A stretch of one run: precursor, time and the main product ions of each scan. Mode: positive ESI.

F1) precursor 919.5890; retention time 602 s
strong (>30%): 591.2589 592.2625
medium (5-30%): 593.2664 597.4884 677.2957 678.2977 901.5490 902.5484
weak (<5%): 641.2556

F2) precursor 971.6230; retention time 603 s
strong (>30%): 971.5900
medium (5-30%): 970.5767
weak (<5%): 970.6816 971.4548 971.4970 971.7116 971.7586

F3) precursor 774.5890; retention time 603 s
strong (>30%): 184.0741 756.5533 757.5569
medium (5-30%): 758.5597
weak (<5%): 185.0771

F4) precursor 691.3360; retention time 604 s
strong (>30%): 184.0741 503.2440 631.2912

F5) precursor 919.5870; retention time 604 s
strong (>30%): 591.2598 592.2618
medium (5-30%): 593.2603 677.2965 678.2972 901.5480 902.5469

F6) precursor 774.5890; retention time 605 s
strong (>30%): 184.0741 756.5525 757.5552
medium (5-30%): 611.4661 612.4686 758.5584
weak (<5%): 185.0779

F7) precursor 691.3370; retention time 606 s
strong (>30%): 503.2455 607.2553
medium (5-30%): 184.0741 504.2474 514.4597 520.2466 532.4666 606.2863 608.2577 649.2968 675.2835
weak (<5%): 674.5703

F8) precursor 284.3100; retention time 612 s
strong (>30%): 88.0759 102.0916 240.2333 268.9793

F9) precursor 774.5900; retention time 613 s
strong (>30%): 184.0742 756.5540 757.5567
medium (5-30%): 185.0774 758.5589

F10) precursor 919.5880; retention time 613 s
strong (>30%): 591.2609 592.2635
medium (5-30%): 593.2656 677.2957 678.2976 901.5430 902.5477

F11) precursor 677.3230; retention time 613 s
strong (>30%): 591.2615 592.2628 659.2858
medium (5-30%): 531.2397 593.2667 660.2885
weak (<5%): 532.2427 559.2336 661.2946

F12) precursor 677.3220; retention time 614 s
strong (>30%): 591.2603 592.2632 659.2865
medium (5-30%): 531.2394 593.2669 660.2891
weak (<5%): 559.2338 661.2935

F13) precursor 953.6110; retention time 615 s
strong (>30%): 953.5800
weak (<5%): 952.5626 953.4900 953.6736

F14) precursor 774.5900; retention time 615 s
strong (>30%): 184.0740 756.5541 757.5569
medium (5-30%): 758.5597
weak (<5%): 185.0770

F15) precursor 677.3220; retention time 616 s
strong (>30%): 591.2604 592.2634 659.2866
medium (5-30%): 531.2395 593.2655 660.2893
weak (<5%): 559.2328 661.2920

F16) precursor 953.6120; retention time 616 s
strong (>30%): 953.5795
weak (<5%): 952.5684 953.4850 953.6750

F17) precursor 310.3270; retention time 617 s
strong (>30%): 83.0860 95.0859 97.1020 111.1180 114.0923 128.1081 135.1171 149.1339 275.2727 293.2842
medium (5-30%): 69.0705 81.0702 109.1016 121.1020 123.1166 163.1487 270.2800 294.2881

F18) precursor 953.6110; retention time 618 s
strong (>30%): 953.5798
weak (<5%): 952.5616 953.4906 953.6746

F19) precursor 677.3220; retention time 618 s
strong (>30%): 591.2606 592.2632 659.2849
medium (5-30%): 531.2379 593.2662 660.2892 660.5858
weak (<5%): 661.2941

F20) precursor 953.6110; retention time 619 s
strong (>30%): 953.5798
weak (<5%): 952.5626 953.4898 953.6751

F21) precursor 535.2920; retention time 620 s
strong (>30%): 89.0596 133.0867 281.0517 282.2777 300.2896 415.0397 494.5329

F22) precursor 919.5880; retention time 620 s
strong (>30%): 591.2602 592.2629
medium (5-30%): 593.2651 609.2686 677.2953 678.2979 901.5453 902.5510
weak (<5%): 903.5507

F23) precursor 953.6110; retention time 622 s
strong (>30%): 953.5796
medium (5-30%): 952.5653 953.6776
weak (<5%): 953.4583

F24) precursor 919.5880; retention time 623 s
strong (>30%): 591.2608 592.2636
medium (5-30%): 593.2671 609.2708 677.2957 678.2991 901.5446 902.5465
weak (<5%): 903.5628

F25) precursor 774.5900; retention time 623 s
strong (>30%): 184.0741 756.5534 757.5572
medium (5-30%): 185.0778 758.5583

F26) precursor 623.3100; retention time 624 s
strong (>30%): 605.2763 606.2776
medium (5-30%): 545.2550 546.2572 573.2484 591.2573 594.2776 595.2838 607.2822
weak (<5%): 563.2632

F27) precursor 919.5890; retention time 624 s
strong (>30%): 591.2607 592.2635
medium (5-30%): 593.2655 609.2689 677.2959 678.3018 901.5447 902.5522
weak (<5%): 903.5564

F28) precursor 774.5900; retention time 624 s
strong (>30%): 184.0740 756.5522 757.5557
medium (5-30%): 758.5637
weak (<5%): 185.0768

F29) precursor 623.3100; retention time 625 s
strong (>30%): 605.2752 606.2793
medium (5-30%): 545.2544 546.2587 573.2510 607.2805
weak (<5%): 591.2592

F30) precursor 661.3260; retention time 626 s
strong (>30%): 575.2662 576.2695
medium (5-30%): 515.2447 516.2482 547.2699 577.2711
weak (<5%): 601.2816

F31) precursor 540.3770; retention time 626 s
strong (>30%): 540.3564 540.8583
weak (<5%): 539.3486 539.3970 539.4297 540.4255 540.5460

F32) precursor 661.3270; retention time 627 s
strong (>30%): 575.2657 576.2684
medium (5-30%): 515.2449 516.2472 547.2707 577.2704 601.2804

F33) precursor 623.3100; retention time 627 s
strong (>30%): 605.2766 606.2790
medium (5-30%): 545.2554 546.2591 573.2495 607.2814

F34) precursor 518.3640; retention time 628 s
strong (>30%): 281.0511

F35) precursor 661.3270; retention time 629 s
strong (>30%): 575.2651 576.2683
medium (5-30%): 515.2441 516.2473 547.2707 577.2711 601.2807
weak (<5%): 473.2329

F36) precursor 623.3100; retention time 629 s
strong (>30%): 605.2757 606.2792
medium (5-30%): 545.2548 546.2563 607.2822
weak (<5%): 573.2510

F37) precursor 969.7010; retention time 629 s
strong (>30%): 969.6694
weak (<5%): 968.5500 969.5698 969.7595

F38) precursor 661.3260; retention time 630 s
strong (>30%): 575.2654 576.2693
medium (5-30%): 515.2439 516.2451 547.2688 577.2734 601.2797
weak (<5%): 473.2323

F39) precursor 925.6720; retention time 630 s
strong (>30%): 925.6422
weak (<5%): 925.4408 925.5479 925.7322

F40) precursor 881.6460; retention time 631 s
strong (>30%): 881.6168
weak (<5%): 880.6445 881.4835 881.5336 881.7045

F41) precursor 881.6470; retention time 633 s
strong (>30%): 881.6164
weak (<5%): 880.6454 881.5131 881.7034

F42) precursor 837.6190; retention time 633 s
strong (>30%): 678.5997

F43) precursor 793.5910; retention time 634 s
strong (>30%): 184.0741 778.5367
medium (5-30%): 737.4695 779.5402

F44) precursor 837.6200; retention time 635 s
strong (>30%): 678.6009

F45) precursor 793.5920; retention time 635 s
strong (>30%): 184.0733 778.5366

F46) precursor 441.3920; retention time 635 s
strong (>30%): 207.1745 219.1747
medium (5-30%): 137.1350 156.1387 189.1635 208.1775 220.1779 341.0175 399.2110 422.3531 423.3581

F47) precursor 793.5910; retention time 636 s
strong (>30%): 184.0737 778.5342
medium (5-30%): 779.5378

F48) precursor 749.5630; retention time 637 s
strong (>30%): 705.4971

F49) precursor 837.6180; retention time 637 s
strong (>30%): 613.4802 660.5919 678.5969

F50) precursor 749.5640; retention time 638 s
strong (>30%): 705.4978

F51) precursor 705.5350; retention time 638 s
strong (>30%): 579.3607

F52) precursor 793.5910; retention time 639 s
strong (>30%): 184.0741 778.5384 779.5417
medium (5-30%): 737.4647

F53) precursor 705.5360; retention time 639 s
strong (>30%): 579.3578

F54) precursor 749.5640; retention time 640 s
strong (>30%): 705.4969 706.5021 711.5051

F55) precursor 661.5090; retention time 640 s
strong (>30%): 551.3264 575.2645 607.3898

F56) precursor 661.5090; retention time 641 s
strong (>30%): 551.3290 575.2653 576.2677 607.3907

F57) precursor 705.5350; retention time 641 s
strong (>30%): 579.3592 580.3624 663.4528
medium (5-30%): 607.3905

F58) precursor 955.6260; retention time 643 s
strong (>30%): 955.5942
medium (5-30%): 954.5808 955.7487
weak (<5%): 954.6760 955.5046 955.6820

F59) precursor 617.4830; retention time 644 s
strong (>30%): 591.2549

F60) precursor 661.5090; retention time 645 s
strong (>30%): 547.2693 575.2651 576.2680
medium (5-30%): 515.2466 548.2708 551.3279 577.2719 607.3896 608.3915
weak (<5%): 495.2646 552.3349

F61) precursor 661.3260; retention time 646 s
strong (>30%): 547.2694 575.2650 576.2675
medium (5-30%): 515.2435 548.2729 551.3283 577.2703 607.3907 608.3937

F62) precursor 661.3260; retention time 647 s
strong (>30%): 547.2701 575.2648 576.2679
medium (5-30%): 515.2432 548.2731 551.3275 577.2707 607.3900 608.3941

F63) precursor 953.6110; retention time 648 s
strong (>30%): 335.2579 613.4810

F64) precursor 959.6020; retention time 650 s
strong (>30%): 681.3441

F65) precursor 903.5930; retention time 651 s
strong (>30%): 575.2649 576.2675 591.2609 606.2829 661.3010 885.5491 886.5571 887.5552
medium (5-30%): 520.2448 592.2637 593.2706 607.2861 625.2596 627.2439 662.3032 869.5525 871.5464 888.5519

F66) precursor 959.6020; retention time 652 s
strong (>30%): 681.3440

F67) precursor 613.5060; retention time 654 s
strong (>30%): 259.2067 261.2213 333.2427 335.2576 337.2731 595.4730 596.4744
medium (5-30%): 89.0603 109.1027 149.1360 241.1943 297.2409 317.2480 336.2649 503.3747 517.3882 521.4346 539.4446

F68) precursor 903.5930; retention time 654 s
strong (>30%): 575.2649 576.2675 591.2602 606.2820 661.3032 885.5500 886.5564 887.5552
medium (5-30%): 515.2443 520.2485 592.2637 607.2855 625.2643 627.2427 662.3053 869.5558 870.5550 888.5602

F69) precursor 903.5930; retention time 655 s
strong (>30%): 575.2650 576.2676 606.2831 661.3008 885.5494 886.5546 887.5576
medium (5-30%): 520.2477 591.2592 592.2645 593.2681 607.2806 625.2655 627.2467 662.3057 869.5572 870.5590 888.5563

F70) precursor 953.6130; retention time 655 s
strong (>30%): 953.5793
medium (5-30%): 953.6755
weak (<5%): 952.5632 952.6585 953.4761

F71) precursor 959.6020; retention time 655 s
strong (>30%): 221.0849 281.0517 341.0190 355.0719 429.0879 503.1079

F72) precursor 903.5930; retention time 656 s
strong (>30%): 575.2650 576.2692 591.2589 606.2838 661.3013 885.5494 886.5566 887.5544
medium (5-30%): 520.2491 592.2604 593.2709 607.2861 625.2625 627.2424 662.3065 869.5584 870.5554 888.5518

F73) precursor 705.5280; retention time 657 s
strong (>30%): 427.1088 551.3294 579.3610 580.3625 607.3890 608.3958 663.4535 664.4565
medium (5-30%): 427.1281 428.1111 453.2214 454.2238 495.2650 552.3312 581.3688 609.4021

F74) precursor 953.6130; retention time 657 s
strong (>30%): 613.4818

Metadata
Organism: Camellia sinensis
Run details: material: green tea
Study: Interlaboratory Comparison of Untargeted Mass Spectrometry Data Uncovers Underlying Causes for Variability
